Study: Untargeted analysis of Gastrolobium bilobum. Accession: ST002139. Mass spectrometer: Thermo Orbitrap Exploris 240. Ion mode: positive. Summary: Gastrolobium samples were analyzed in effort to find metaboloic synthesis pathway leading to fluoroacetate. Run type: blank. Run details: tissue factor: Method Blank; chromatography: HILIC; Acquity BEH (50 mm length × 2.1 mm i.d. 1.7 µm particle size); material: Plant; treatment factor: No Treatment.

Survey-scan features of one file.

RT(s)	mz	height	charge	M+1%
100	189.1134	8.1e4	-	-
100	254.1073	7.6e4	-	-
100	73.0760	7.3e4	-	-
100	231.1369	6.9e4	-	-
100	60.0637	1.5e6	-	-
100	183.1624	1.0e5	-	-
100	314.1807	9.5e4	-	-
100	275.2770	4.6e4	-	-
100	95.0603	1.6e6	-	-
100	212.2121	8.0e5	-	-
100	171.1808	6.8e4	-	-
100	185.1841	2.0e5	-	-
100	153.1386	1.7e5	-	-
100	89.1153	9.1e4	-	-
100	52.0182	7.2e4	-	-
100	388.2542	7.0e4	-	-
100	393.3391	5.2e4	-	-
100	140.1264	4.9e4	-	-
100	265.1862	8.9e4	-	-
100	306.2038	6.8e4	-	-
100	71.0622	4.6e4	-	-
100	113.1072	1.1e6	-	-
101	83.0603	1.7e6	-	-
101	60.0444	7.6e5	-	-
101	88.0756	1.1e6	-	-
101	171.1893	4.8e4	-	-
101	155.1543	7.7e4	-	-
101	319.1667	5.4e4	-	-
101	266.1732	5.1e4	-	-
101	115.1229	1.1e6	-	-
101	189.1133	6.7e4	-	-
101	232.8966	8.6e4	-	-
101	133.0793	6.1e4	-	-
101	144.1576	1.8e5	-	-
101	104.1069	8.6e4	-	-
101	225.1960	5.5e4	-	-
101	231.1239	7.4e4	-	-
101	106.0861	5.6e4	-	-
102	80.0369	1.7e6	-	-
102	83.0603	1.7e6	-	-
102	55.0416	1.2e6	-	-
102	113.1072	1.1e6	-	-
102	265.1858	6.9e4	-	-
102	172.1524	8.7e4	-	-
102	241.2467	5.8e4	-	-
102	125.1072	4.9e4	-	-
102	64.0158	1.8e6	-	-
102	100.1120	1.4e6	-	-
102	175.1885	7.7e4	-	-
102	164.1280	7.1e4	-	-
102	156.1495	6.3e5	1	10
102	128.1433	1.1e5	-	-
102	175.1308	5.9e4	-	-
102	195.1854	5.7e4	-	-
102	52.0181	5.5e4	-	-
102	453.3249	9.9e4	-	-
102	96.9217	6.8e4	-	-
102	54.0322	2.1e5	-	-
102	381.8691	9.3e4	-	-
102	196.1542	7.6e4	-	-
102	125.0709	6.5e4	-	-
102	314.1807	6.4e4	-	-
102	64.0158	1.8e6	-	-
102	95.0603	1.4e6	-	-
103	74.0934	8.1e5	-	-
103	306.2638	8.8e4	-	-
103	143.1542	1.5e6	-	-
103	124.0868	9.0e5	-	-
103	142.1419	7.2e4	-	-
103	319.1666	6.7e4	-	-
103	330.2033	5.7e4	-	-
103	88.1120	9.6e5	-	-
103	55.0372	7.1e5	-	-
103	298.1858	7.3e4	-	-
103	311.5953	7.2e4	-	-
103	60.0444	7.2e5	-	-
103	148.0968	6.1e4	-	-
103	100.1120	1.4e6	-	-
103	113.1072	1.1e6	-	-
103	424.1818	3.2e5	-	-
103	425.2757	1.3e5	-	-
103	482.1405	7.8e4	-	-
103	254.1599	7.2e4	-	-
103	334.2951	6.0e4	-	-
104	118.0862	1.6e6	-	-
104	402.1998	7.6e5	1	24
104	438.2712	2.1e5	-	-
104	248.1505	1.2e5	-	-
104	208.1080	1.0e5	-	-
104	492.1692	8.2e4	-	-
104	418.1741	7.3e4	-	-
104	106.0862	1.2e5	-	-
104	151.0964	7.1e4	-	-
104	83.0603	1.7e6	-	-
104	55.0416	1.1e6	-	-
104	82.0525	9.8e5	-	-
104	445.2330	7.4e4	-	-
104	133.0793	6.3e4	-	-
104	69.0447	8.8e5	-	-
104	187.1804	8.6e4	-	-
104	155.1543	8.1e4	-	-
104	57.0528	8.7e4	-	-
104	100.1120	1.4e6	-	-
104	231.1369	7.3e4	-	-
104	225.1959	5.9e4	-	-
104	146.1733	5.2e4	-	-
104	113.1072	1.1e6	-	-
104	227.0863	4.6e5	-	-
104	205.1044	1.3e5	-	-
104	123.1144	4.9e4	-	-
105	95.0603	1.4e6	-	-
105	213.2154	1.2e5	-	-
105	167.1498	8.0e4	-	-
105	52.0182	5.6e4	-	-
105	56.0495	2.0e6	-	-
105	83.0603	1.6e6	-	-
105	241.2468	7.5e4	-	-
105	80.9478	1.4e5	-	-
105	169.1736	7.4e4	-	-
105	100.1120	1.4e6	-	-
105	350.3266	6.5e4	-	-
105	101.0709	5.0e4	-	-
105	95.0603	1.4e6	-	-
105	364.3422	7.8e4	-	-
105	224.1506	6.8e4	-	-
105	162.1238	5.0e4	-	-
106	196.1543	7.9e4	-	-
106	162.9069	1.2e5	-	-
106	142.1420	6.6e4	-	-
106	254.1072	6.5e4	-	-
106	126.1277	5.9e4	-	-
106	69.0447	1.1e6	-	-
106	88.1120	8.7e5	-	-
106	184.9855	7.8e4	-	-
106	334.2955	5.6e4	-	-
106	60.0637	1.2e6	-	-
106	113.1072	1.1e6	-	-
106	88.0756	1.1e6	-	-
106	115.1229	9.4e5	-	-
106	222.1124	7.8e4	-	-
106	83.0603	1.6e6	-	-
106	161.1648	1.5e5	-	-
106	75.0553	7.6e4	-	-
106	175.9542	7.5e4	-	-
106	80.0370	1.4e6	-	-
106	95.0603	1.3e6	-	-
106	60.0444	8.4e5	-	-
106	60.0574	4.1e5	-	-
106	58.0651	2.0e5	-	-
106	171.1806	6.8e4	-	-
106	445.2328	5.9e4	-	-
106	231.1242	5.2e4	-	-
106	69.0447	1.1e6	-	-
106	157.1335	1.1e5	-	-
106	201.1598	8.4e4	-	-
106	167.1498	7.5e4	-	-
106	344.2278	7.4e4	-	-
106	246.2427	6.3e4	-	-
107	75.0935	5.3e5	-	-
107	90.9766	1.8e5	-	-
107	107.9667	1.1e5	-	-
107	168.1230	5.4e4	-	-
107	265.1679	5.3e4	-	-
107	284.2068	9.7e4	-	-
107	227.0348	7.1e4	-	-
107	329.2196	4.4e4	-	-
107	56.0495	2.0e6	-	-
107	306.2639	8.3e4	-	-
107	289.2371	6.4e4	-	-
107	294.8658	4.6e4	-	-
107	249.1346	8.0e4	-	-
107	352.8975	7.1e4	-	-
107	345.8977	6.2e4	-	-
107	118.0863	1.7e6	-	-
107	100.1120	1.6e6	-	-
107	167.0128	7.8e4	-	-
107	120.0555	6.9e4	-	-
107	151.0964	6.5e4	-	-
107	171.1894	4.0e4	-	-
107	101.0709	8.5e4	-	-
108	144.1383	1.4e5	-	-
108	169.1737	8.6e4	-	-
108	167.1494	7.4e4	-	-
108	404.2068	6.6e4	-	-
108	83.0603	1.7e6	-	-
108	253.1088	1.4e5	-	-
108	126.1364	1.2e5	-	-
108	241.2467	8.1e4	-	-
108	187.1997	6.5e4	-	-
108	89.1153	5.2e4	-	-
108	227.0310	1.4e5	-	-
108	114.1106	1.0e5	-	-
108	89.0789	7.6e4	-	-
108	146.1733	6.6e4	-	-
108	399.8746	5.6e4	-	-
108	168.1620	1.6e5	-	-
108	90.9766	2.3e5	-	-
108	125.0709	7.9e4	-	-
108	106.0862	7.4e4	-	-
108	157.1528	7.1e4	-	-
108	183.1624	5.5e4	-	-
108	167.1580	3.8e4	-	-
108	100.1120	1.6e6	-	-
108	143.1542	1.4e6	-	-
108	95.0603	1.3e6	-	-
108	69.0447	1.2e6	-	-
108	88.0756	1.2e6	-	-
108	88.1120	1.0e6	-	-
108	98.0964	2.3e5	-	-
108	58.0651	1.5e5	-	-
108	381.8691	1.2e5	-	-
108	102.1294	9.9e4	-	-
108	123.1145	7.1e4	-	-
108	140.1263	5.1e4	-	-
109	80.0369	1.7e6	-	-
109	115.1229	1.1e6	-	-
109	81.0459	1.6e5	-	-
109	125.1073	9.0e4	-	-
109	218.9197	1.3e5	-	-
109	445.2333	6.7e4	-	-
109	227.0342	1.2e5	-	-
109	88.0756	1.2e6	-	-
109	113.1072	1.2e6	-	-
109	124.1120	1.6e5	-	-
109	159.1685	9.2e4	-	-
109	286.9071	5.1e4	-	-
109	100.1120	1.6e6	-	-
109	60.0444	7.4e5	-	-
109	330.2036	6.3e4	-	-
109	95.0603	1.3e6	-	-
109	69.0447	1.2e6	-	-
109	174.9380	7.0e4	-	-
109	104.1069	5.9e4	-	-
110	118.0863	1.9e6	-	-
110	331.8869	1.2e5	-	-
110	209.9461	9.5e4	-	-
110	72.0808	6.3e5	-	-
110	239.2312	6.5e4	-	-
110	75.0553	8.4e4	-	-
110	224.1505	5.6e4	-	-
110	83.0603	1.5e6	-	-
110	170.1732	6.4e5	-	-
110	243.9416	1.8e5	-	-
110	222.1125	8.0e4	-	-
110	101.0709	6.7e4	-	-
110	123.1145	5.7e4	-	-
110	126.1277	5.2e4	-	-
110	118.0862	2.0e6	-	-
110	143.1542	1.4e6	-	-
110	114.0913	1.0e5	-	-
110	336.3108	7.9e4	-	-
110	220.9345	6.8e4	-	-
110	196.1543	1.0e5	-	-
110	201.1598	6.3e4	-	-
110	142.1419	5.3e4	-	-
110	202.1802	5.1e4	-	-
111	289.2375	6.3e4	-	-
111	146.1732	6.1e4	-	-
111	89.0790	8.3e4	-	-
111	372.8817	8.2e4	-	-
111	55.0416	1.2e6	-	-
111	120.1018	6.1e5	-	-
111	117.1385	3.8e5	-	-
111	240.1806	1.8e5	-	-
111	175.9542	9.3e4	-	-
111	157.1529	7.6e4	-	-
111	216.9227	3.1e5	-	-
111	227.0335	1.2e5	-	-
111	167.1497	7.7e4	-	-
111	56.0495	1.7e6	-	-
111	100.1120	1.7e6	-	-
111	118.1225	5.4e5	-	-
111	169.1661	8.8e4	-	-
111	182.1600	8.0e4	-	-
111	159.1492	7.4e4	-	-
111	140.1263	6.3e4	-	-
111	60.0444	7.6e5	-	-
111	125.0709	6.6e4	-	-
111	183.1685	2.1e5	-	-
112	56.0495	1.8e6	-	-
112	80.0369	1.6e6	-	-
112	83.0603	1.5e6	-	-
112	115.1229	9.9e5	-	-
112	227.0262	8.6e4	-	-
112	311.5920	7.5e4	-	-
112	183.1856	5.3e4	-	-
112	95.0603	1.2e6	-	-
112	55.0416	1.0e6	1	6
112	82.0417	8.9e4	-	-
112	208.1333	7.0e4	-	-
112	227.0316	1.4e5	-	-
112	142.1419	6.1e4	-	-
112	189.0698	5.7e4	-	-
112	239.2310	5.5e4	-	-
112	158.1540	4.1e4	-	-
112	81.0459	1.5e5	-	-
112	89.1072	1.0e5	-	-
112	353.8690	8.8e4	-	-
112	413.8846	6.3e4	-	-
112	143.1542	1.4e6	-	-
112	116.1069	2.6e5	-	-
112	440.8691	6.9e4	-	-
112	58.0651	1.6e5	-	-
112	86.0964	9.6e4	-	-
112	62.0600	6.3e4	-	-
112	80.0368	1.4e6	-	-
112	288.1930	2.2e5	-	-
112	60.0808	1.2e5	-	-
112	399.8741	8.5e4	-	-
112	125.0902	6.6e4	-	-
113	69.0448	1.6e6	-	-
113	232.8965	8.4e4	-	-
113	277.9102	5.7e4	-	-
113	60.0444	8.0e5	-	-
113	313.1772	8.9e4	-	-
113	62.9817	5.9e4	-	-
113	88.1120	1.0e6	-	-
113	66.0338	5.2e5	-	-
113	183.1936	1.6e5	-	-
113	102.1296	7.4e4	-	-
113	334.2950	6.9e4	-	-
113	80.0368	1.2e6	-	-
113	208.1274	7.5e4	-	-
113	326.2536	7.4e4	-	-
113	379.9169	7.4e4	-	-
113	225.1960	5.0e4	-	-
113	124.0868	8.2e5	-	-
113	101.1153	1.6e5	-	-
113	69.0447	1.7e6	-	-
113	158.1651	5.6e5	-	-
113	118.1225	4.9e5	-	-
113	186.1964	3.5e5	-	-
113	214.2278	2.4e5	-	-
113	198.9566	2.0e5	-	-
113	220.9346	1.1e5	-	-
113	288.9220	9.2e4	-	-
114	194.1175	2.1e6	-	-
114	143.1542	1.3e6	-	-
114	304.8943	1.4e5	-	-
114	398.3264	1.2e5	-	-
114	345.8974	9.2e4	-	-
114	356.9094	6.8e4	-	-
114	248.1505	5.7e4	-	-
114	167.1542	2.0e6	-	-
114	90.9766	3.1e5	-	-
114	97.0759	1.2e5	-	-
114	101.0709	5.8e4	-	-
114	145.0972	5.3e4	-	-
114	100.1120	1.9e6	-	-
114	83.0603	1.5e6	-	-
114	80.0369	1.5e6	1	6
114	55.0417	1.1e6	-	-
114	82.0525	7.0e5	-	-
114	242.2843	1.2e5	-	-
114	107.9667	8.8e4	-	-
114	125.0902	7.5e4	-	-
114	352.8974	1.5e5	-	-
114	264.9283	1.5e5	-	-
114	68.0495	1.3e5	-	-
114	349.8920	1.2e5	-	-
114	420.8848	1.1e5	-	-
114	332.9157	1.1e5	-	-
114	208.1331	7.1e4	-	-
114	71.0622	6.1e4	-	-
114	162.9070	5.1e4	-	-
114	52.0181	6.3e4	-	-
114	113.1072	1.0e6	-	-
114	284.9101	1.5e5	-	-
114	57.0527	9.1e4	-	-
114	162.1236	5.6e4	-	-
115	69.0447	1.9e6	-	-
115	200.2373	5.3e5	-	-
115	76.0756	3.0e5	-	-
115	310.9128	1.8e5	-	-
115	174.9380	9.0e4	-	-
115	115.1229	1.0e6	-	-
115	242.9254	3.3e5	-	-
115	119.0896	2.4e5	-	-
115	446.8878	1.0e5	-	-
115	159.1491	8.1e4	-	-
115	309.2271	7.6e4	-	-
115	230.1472	7.6e4	-	-
115	311.9291	7.5e4	-	-
115	378.9002	2.0e5	-	-
115	58.0651	1.7e5	-	-
115	179.0352	1.3e5	-	-
115	185.1647	9.9e4	-	-
115	284.2067	6.7e4	-	-
115	214.2529	4.0e5	-	-
115	172.0944	1.1e5	-	-
115	417.8792	9.4e4	-	-
115	75.0553	8.8e4	-	-
115	468.8904	7.9e4	-	-
115	336.3106	7.5e4	-	-
115	514.8748	7.2e4	-	-
115	488.8724	6.6e4	-	-
115	88.0756	1.5e6	-	-
115	174.1852	1.4e6	-	-
115	120.1018	8.7e5	1	7
115	55.0372	6.3e5	-	-
